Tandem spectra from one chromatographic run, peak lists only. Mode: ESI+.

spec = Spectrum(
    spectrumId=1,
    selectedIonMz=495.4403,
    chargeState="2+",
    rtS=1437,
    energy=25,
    productMz=np.array([81.070, 85.102, 90.977, 95.086, 97.102, 109.101, 183.174, 318.792, 336.802, 377.843, 383.140, 439.203, 439.266, 495.440]),
    RelativeIntensity=np.array([0.08, 0.06, 0.10, 0.13, 0.05, 0.11, 0.11, 0.13, 0.17, 0.07, 0.14, 0.44, 0.06, 1.00])
)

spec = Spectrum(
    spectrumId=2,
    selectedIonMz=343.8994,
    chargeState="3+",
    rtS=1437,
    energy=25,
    productMz=np.array([75.192, 89.060, 133.086, 138.595, 152.947, 170.957, 187.565, 267.194, 279.953, 297.891, 327.083, 327.201, 338.913, 466.130]),
    RelativeIntensity=np.array([0.25, 0.54, 0.59, 0.24, 0.65, 0.68, 0.27, 0.31, 0.54, 0.34, 0.29, 1.00, 0.27, 0.24])
)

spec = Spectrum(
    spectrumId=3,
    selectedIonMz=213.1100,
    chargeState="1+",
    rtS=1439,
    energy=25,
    productMz=np.array([82.945, 88.076, 107.086, 111.080, 121.101, 149.132, 153.091, 177.091, 177.127, 195.101, 195.137, 196.087, 197.094, 213.113]),
    RelativeIntensity=np.array([0.01, 0.07, 0.01, 0.01, 0.01, 0.01, 0.02, 0.04, 0.02, 0.02, 0.03, 0.12, 0.42, 1.00])
)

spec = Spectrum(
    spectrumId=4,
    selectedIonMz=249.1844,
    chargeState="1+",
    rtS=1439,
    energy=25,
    productMz=np.array([81.070, 95.086, 107.086, 109.065, 109.101, 121.101, 123.080, 133.101, 147.117, 189.164, 203.179, 231.175, 231.211, 249.187]),
    RelativeIntensity=np.array([0.12, 0.19, 0.15, 0.14, 0.13, 0.15, 0.11, 0.15, 0.12, 0.16, 0.12, 0.19, 0.12, 1.00])
)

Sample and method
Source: Homo sapiens
Instrument: ABI Sciex 6600 TripleTOF
Strain: PLC/PRF/5 (PLC) hepatocellular carcinoma cell line
Genotype: wild type
Material: Cultured cells
Run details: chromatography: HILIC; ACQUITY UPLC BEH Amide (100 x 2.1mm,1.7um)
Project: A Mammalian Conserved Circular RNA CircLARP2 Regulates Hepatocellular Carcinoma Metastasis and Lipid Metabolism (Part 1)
